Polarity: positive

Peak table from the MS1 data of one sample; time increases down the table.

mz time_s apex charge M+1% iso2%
616.557 1038 8.6e1 - - -
602.556 1038 7.2e1 - - -
595.587 1038 6.9e1 - - -
656.599 1038 6.3e1 - - -
399.310 1038 5.6e1 - - -
659.610 1038 5.4e1 - - -
728.686 1038 4.2e1 - - -
498.496 1038 4.1e1 - - -
596.591 1039 9.1e1 - - -
676.668 1039 7.0e1 - - -
129.986 1039 4.5e1 - - -
572.505 1039 4.4e1 - - -
549.512 1039 4.3e1 - - -
586.530 1039 3.5e1 - - -
598.626 1039 3.3e1 - - -
738.687 1039 3.2e1 - - -
339.340 1039 3.2e1 - - -
521.476 1039 3.1e1 - - -
1021.648 1039 2.3e1 - - -
197.974 1039 2.1e1 - - -
562.526 1039 7.8e1 - - -
663.641 1039 4.9e1 - - -
551.523 1039 4.5e1 - - -
583.586 1039 4.0e1 - - -
585.507 1039 3.5e1 - - -
466.426 1039 2.2e1 - - -
623.614 1040 7.0e1 - - -
616.579 1040 6.4e1 - - -
419.306 1040 6.2e1 - - -
524.507 1040 5.4e1 - - -
563.526 1040 4.8e1 - - -
643.586 1040 4.7e1 - - -
469.920 1040 4.5e1 - - -
698.652 1040 4.4e1 - - -
657.597 1040 3.8e1 - - -
787.360 1040 2.0e1 - - -
660.623 1040 6.9e1 - - -
658.622 1040 6.7e1 - - -
702.674 1040 6.3e1 - - -
614.560 1040 6.3e1 - - -
960.556 1040 5.3e1 - - -
443.323 1040 4.9e1 - - -
539.524 1040 4.2e1 - - -
546.499 1040 4.1e1 - - -
669.592 1040 3.6e1 - - -
573.503 1040 3.5e1 - - -
748.717 1040 3.0e1 - - -
538.523 1041 6.9e1 - - -
633.605 1041 6.8e1 - - -
600.540 1041 6.2e1 - - -
933.510 1041 3.7e1 - - -
699.641 1041 2.9e1 - - -
528.547 1041 2.7e1 - - -
711.638 1041 2.0e1 - - -
650.650 1041 8.7e1 - - -
552.544 1041 8.6e1 1 45 -
550.528 1041 7.7e1 - - -
554.557 1041 6.8e1 - - -
605.567 1041 6.3e1 - - -
672.625 1041 6.3e1 - - -
688.658 1041 5.7e1 - - -
577.538 1041 5.3e1 - - -
670.616 1041 5.1e1 - - -
823.536 1041 4.9e1 - - -
587.519 1041 4.2e1 - - -
865.626 1041 2.8e1 - - -
631.575 1042 6.4e1 - - -
686.636 1042 5.9e1 - - -
430.912 1042 5.8e1 - - -
591.549 1042 5.5e1 - - -
697.637 1042 3.2e1 - - -
102.088 1042 2.8e1 - - -
441.299 1042 8.3e1 - - -
526.528 1042 5.2e1 - - -
687.660 1042 2.8e1 - - -
768.717 1042 2.2e1 - - -
687.522 1042 2.0e1 - - -
662.652 1043 9.1e1 - - -
616.574 1043 6.8e1 - - -
623.440 1043 5.0e1 - - -
734.758 1043 4.4e1 - - -
581.566 1043 4.3e1 - - -
455.306 1043 3.3e1 - - -
498.893 1043 2.9e1 - - -
326.873 1043 2.5e1 - - -
433.325 1043 2.3e1 - - -
576.536 1043 8.8e1 - - -
352.353 1043 8.8e1 - - -
623.622 1043 7.0e1 - - -
560.512 1043 5.5e1 - - -
682.626 1043 4.8e1 - - -
700.655 1043 4.7e1 - - -
522.498 1043 4.4e1 - - -
534.502 1043 4.2e1 - - -
641.574 1043 4.0e1 - - -
215.124 1043 3.5e1 - - -
401.933 1043 3.5e1 - - -
508.488 1043 3.5e1 - - -
566.879 1043 3.4e1 - - -
494.462 1043 3.0e1 - - -
742.702 1043 3.0e1 - - -
498.496 1043 2.9e1 - - -
530.470 1043 2.4e1 - - -
605.887 1043 2.4e1 - - -
564.543 1044 8.9e1 - - -
548.510 1044 6.1e1 - - -
603.556 1044 5.9e1 - - -
663.643 1044 5.3e1 - - -
720.693 1044 5.0e1 1 61 -
419.312 1044 4.1e1 - - -
583.594 1044 4.0e1 - - -
671.608 1044 3.9e1 - - -
673.635 1044 3.7e1 - - -
355.284 1044 3.0e1 - - -
634.879 1044 2.3e1 - - -
480.452 1044 2.1e1 - - -
638.644 1044 7.3e1 - - -
601.538 1044 4.8e1 - - -
710.668 1044 4.1e1 - - -
627.553 1044 3.6e1 - - -
525.517 1044 2.9e1 - - -
514.521 1044 2.3e1 - - -
543.455 1044 2.1e1 - - -
678.675 1045 8.1e1 - - -
853.437 1045 2.2e1 - - -
635.615 1045 6.6e1 - - -
723.700 1045 3.5e1 - - -
443.325 1045 3.0e1 - - -
518.462 1045 2.4e1 - - -
610.615 1046 8.5e1 - - -
664.655 1046 7.6e1 - - -
805.467 1046 6.1e1 - - -
688.652 1046 6.0e1 - - -
1221.737 1046 5.7e1 1 80 -
747.418 1046 5.1e1 - - -
561.511 1046 4.4e1 - - -
653.666 1046 3.6e1 - - -
685.620 1046 3.4e1 - - -
496.485 1046 3.1e1 - - -
1001.477 1046 8.0e1 - - -
540.541 1046 6.0e1 - - -
748.436 1046 5.6e1 - - -
665.347 1046 4.5e1 - - -
965.424 1046 4.3e1 - - -
801.704 1046 4.2e1 - - -
840.442 1046 3.6e1 - - -
691.681 1046 3.5e1 - - -
844.615 1046 3.5e1 - - -
859.603 1046 3.3e1 - - -
899.617 1046 2.3e1 - - -
839.452 1047 7.5e1 - - -
765.434 1047 7.4e1 - - -
725.400 1047 6.9e1 - - -
707.401 1047 6.1e1 - - -
934.482 1047 3.4e1 - - -
399.303 1047 3.1e1 - - -
717.691 1047 2.4e1 - - -
690.668 1047 6.6e1 - - -
674.651 1047 6.6e1 - - -
512.511 1047 3.9e1 - - -
645.489 1047 3.7e1 - - -
547.488 1047 3.4e1 - - -
506.467 1047 2.6e1 - - -
758.725 1047 2.5e1 - - -
484.482 1047 2.3e1 - - -
625.634 1048 4.0e1 - - -
544.472 1048 2.7e1 - - -
740.687 1048 2.5e1 - - -
688.663 1048 6.1e1 - - -
605.575 1048 5.5e1 - - -
706.705 1048 4.6e1 - - -
587.516 1048 3.4e1 - - -
733.707 1048 2.8e1 - - -
670.616 1049 6.3e1 - - -
645.595 1049 5.7e1 - - -
581.568 1049 5.7e1 - - -
584.598 1049 4.8e1 - - -
629.569 1049 4.7e1 - - -
650.652 1049 8.4e1 - - -
568.571 1049 7.6e1 - - -
676.666 1049 7.3e1 - - -
617.558 1049 5.5e1 - - -
510.489 1049 4.0e1 - - -
525.506 1049 3.2e1 - - -
597.489 1049 2.7e1 - - -
566.893 1049 2.5e1 - - -
665.559 1049 2.5e1 - - -
611.512 1049 2.4e1 - - -
713.673 1049 2.2e1 - - -
605.898 1049 2.2e1 - - -
660.630 1050 7.9e1 - - -
658.612 1050 6.5e1 1 67 -
609.603 1050 6.2e1 - - -
561.509 1050 4.1e1 - - -
572.502 1050 3.8e1 - - -
728.683 1050 3.8e1 - - -
487.374 1050 2.6e1 - - -
773.781 1050 2.6e1 - - -
507.467 1050 2.1e1 - - -
652.649 1050 8.2e1 - - -
621.597 1050 7.0e1 - - -
647.610 1050 6.3e1 - - -
522.493 1050 4.9e1 - - -
601.529 1050 4.4e1 - - -
679.691 1050 4.0e1 - - -
558.486 1050 3.6e1 - - -
655.575 1050 3.4e1 - - -
523.488 1050 2.8e1 - - -
530.828 1050 2.4e1 - - -
521.475 1050 2.4e1 - - -
576.541 1051 7.7e1 - - -
633.598 1051 6.1e1 - - -
603.550 1051 5.6e1 - - -
589.537 1051 5.0e1 - - -
698.652 1051 5.0e1 - - -
730.685 1051 4.5e1 - - -
520.484 1051 3.8e1 - - -
545.483 1051 3.3e1 - - -
623.421 1051 3.2e1 - - -
569.573 1051 2.7e1 - - -
662.643 1051 9.0e1 - - -
646.620 1051 8.7e1 - - -
674.640 1051 8.3e1 1 58 -
602.549 1051 7.8e1 - - -
621.606 1051 6.6e1 - - -
588.543 1051 6.5e1 - - -
643.583 1051 5.6e1 - - -
696.670 1051 5.1e1 - - -
657.591 1051 4.9e1 - - -
654.600 1051 4.6e1 - - -
695.661 1051 3.9e1 - - -
689.663 1051 3.7e1 - - -
535.490 1051 3.3e1 - - -
518.468 1051 2.6e1 - - -
480.446 1051 2.4e1 - - -
664.650 1052 8.7e1 - - -
591.556 1052 6.4e1 - - -
536.509 1052 6.0e1 - - -
617.570 1052 5.5e1 - - -
273.165 1052 5.1e1 - - -
534.490 1052 4.9e1 - - -
714.671 1052 4.2e1 - - -
506.468 1052 3.8e1 - - -
697.646 1052 2.5e1 - - -
543.453 1052 2.1e1 - - -
634.867 1052 2.0e1 - - -
766.709 1052 2.0e1 - - -
607.576 1052 6.0e1 - - -
565.540 1052 5.7e1 - - -
574.529 1052 5.7e1 - - -
700.659 1052 5.1e1 - - -
1022.642 1052 4.6e1 - - -
611.633 1052 4.6e1 - - -
569.584 1052 3.5e1 - - -
556.580 1052 3.0e1 - - -
667.691 1052 2.9e1 - - -
771.731 1052 2.1e1 - - -
688.649 1053 7.0e1 - - -
554.558 1053 6.4e1 - - -
567.557 1053 6.3e1 - - -
591.549 1053 5.6e1 - - -
625.535 1053 4.7e1 - - -
586.533 1053 4.1e1 - - -
492.443 1053 2.7e1 - - -
215.120 1053 2.5e1 - - -
596.602 1053 8.2e1 1 48 -
624.626 1053 7.4e1 - - -
581.577 1053 5.7e1 - - -
570.587 1053 3.5e1 - - -
496.481 1053 3.1e1 - - -
530.450 1053 2.4e1 - - -
571.486 1053 2.2e1 - - -
702.857 1053 2.0e1 - - -
663.657 1054 6.0e1 - - -
686.643 1054 5.4e1 - - -
642.590 1054 5.2e1 - - -
670.610 1054 4.5e1 - - -
669.590 1054 4.1e1 - - -
561.498 1054 3.6e1 - - -
685.637 1054 3.5e1 - - -
541.542 1054 2.8e1 - - -
523.499 1054 2.6e1 - - -
729.690 1054 2.6e1 - - -
482.467 1054 2.3e1 - - -
552.541 1054 8.1e1 1 55 -
730.704 1054 4.7e1 - - -
574.519 1054 4.6e1 - - -
684.628 1054 4.4e1 - - -
586.522 1054 4.4e1 - - -
733.721 1054 2.9e1 - - -
304.971 1054 2.2e1 - - -
544.466 1054 2.1e1 - - -
646.606 1055 7.8e1 - - -
704.694 1055 5.9e1 - - -
579.552 1055 5.2e1 - - -
563.521 1055 4.2e1 - - -
639.548 1055 3.0e1 - - -
797.157 1055 2.4e1 - - -
504.447 1055 2.1e1 - - -
510.499 1055 4.4e1 - - -
128.142 1055 3.7e1 - - -
532.476 1055 3.3e1 - - -
776.225 1055 3.0e1 - - -
631.590 1056 4.8e1 - - -
655.589 1056 3.9e1 - - -
546.494 1056 3.5e1 - - -
186.146 1056 3.2e1 - - -
766.724 1056 3.2e1 - - -
197.976 1056 2.0e1 - - -
103.956 1056 8.8e1 - - -
621.429 1056 8.6e1 1 44 -
568.569 1056 6.6e1 - - -
102.127 1056 5.6e1 - - -
129.988 1056 4.9e1 - - -
105.954 1056 4.8e1 - - -
611.623 1056 4.0e1 - - -
186.150 1056 3.8e1 - - -
665.677 1056 3.2e1 - - -
622.619 1057 8.7e1 - - -
581.570 1057 5.2e1 - - -
627.550 1057 4.2e1 - - -
556.573 1057 2.0e1 - - -
694.660 1057 5.7e1 - - -
661.612 1057 5.2e1 - - -
229.139 1057 4.7e1 - - -
685.626 1057 3.5e1 - - -
326.873 1057 2.8e1 - - -
822.522 1058 5.8e1 - - -
595.586 1058 5.6e1 - - -
666.675 1058 5.2e1 - - -
730.691 1058 5.0e1 - - -
629.561 1058 3.7e1 - - -
524.514 1058 3.7e1 - - -
726.671 1058 2.8e1 - - -
803.771 1058 2.4e1 - - -
756.708 1058 3.5e1 - - -
683.630 1058 3.2e1 - - -
572.500 1058 3.2e1 - - -
625.651 1058 2.6e1 - - -
725.666 1058 2.5e1 - - -
909.787 1058 2.5e1 - - -
469.919 1059 7.4e1 - - -
591.562 1059 4.7e1 - - -
413.262 1059 3.4e1 - - -
618.587 1059 7.5e1 - - -
582.592 1059 7.3e1 - - -
696.660 1059 4.5e1 - - -
722.691 1059 3.9e1 - - -
1149.802 1059 3.3e1 - - -
1278.679 1059 2.5e1 - - -
469.926 1060 8.5e1 - - -
674.634 1060 6.5e1 - - -
534.499 1060 3.7e1 - - -
1450.720 1060 3.5e1 - - -
546.486 1060 3.3e1 - - -
1346.673 1060 2.9e1 - - -
677.563 1060 2.8e1 - - -
530.842 1060 2.7e1 - - -
294.940 1060 2.3e1 - - -
1075.759 1060 2.0e1 - - -
660.621 1060 8.0e1 - - -
1110.773 1060 7.9e1 - - -
676.656 1060 7.4e1 - - -
877.838 1060 6.1e1 - - -
1006.745 1060 5.2e1 1 43 -
540.543 1060 5.0e1 - - -
688.661 1060 4.6e1 - - -
522.485 1060 3.7e1 - - -
551.524 1060 3.3e1 - - -
748.716 1060 3.3e1 - - -
960.569 1060 3.0e1 - - -
750.771 1060 2.7e1 - - -
940.781 1060 2.0e1 - - -
1178.763 1061 5.9e1 - - -
870.771 1061 5.8e1 - - -
1246.754 1061 5.6e1 - - -
613.541 1061 4.0e1 - - -
758.704 1061 3.0e1 - - -
665.556 1061 2.5e1 - - -
704.664 1061 7.3e1 - - -
938.758 1061 5.9e1 - - -
1314.760 1061 4.9e1 - - -
1074.727 1061 4.4e1 - - -
567.563 1061 4.1e1 - - -
1210.702 1061 3.8e1 - - -
703.666 1061 3.4e1 - - -
102.090 1061 2.2e1 - - -
431.920 1061 2.1e1 - - -
741.868 1062 7.3e1 - - -
945.828 1062 5.4e1 - - -
401.933 1062 5.3e1 - - -
661.630 1062 5.0e1 - - -
1221.729 1062 4.5e1 - - -
609.447 1062 4.3e1 - - -
560.511 1062 4.1e1 - - -
1314.730 1062 3.9e1 - - -
1076.769 1062 2.4e1 - - -
498.487 1062 2.4e1 - - -
974.808 1062 8.7e1 - - -
568.565 1062 5.9e1 - - -
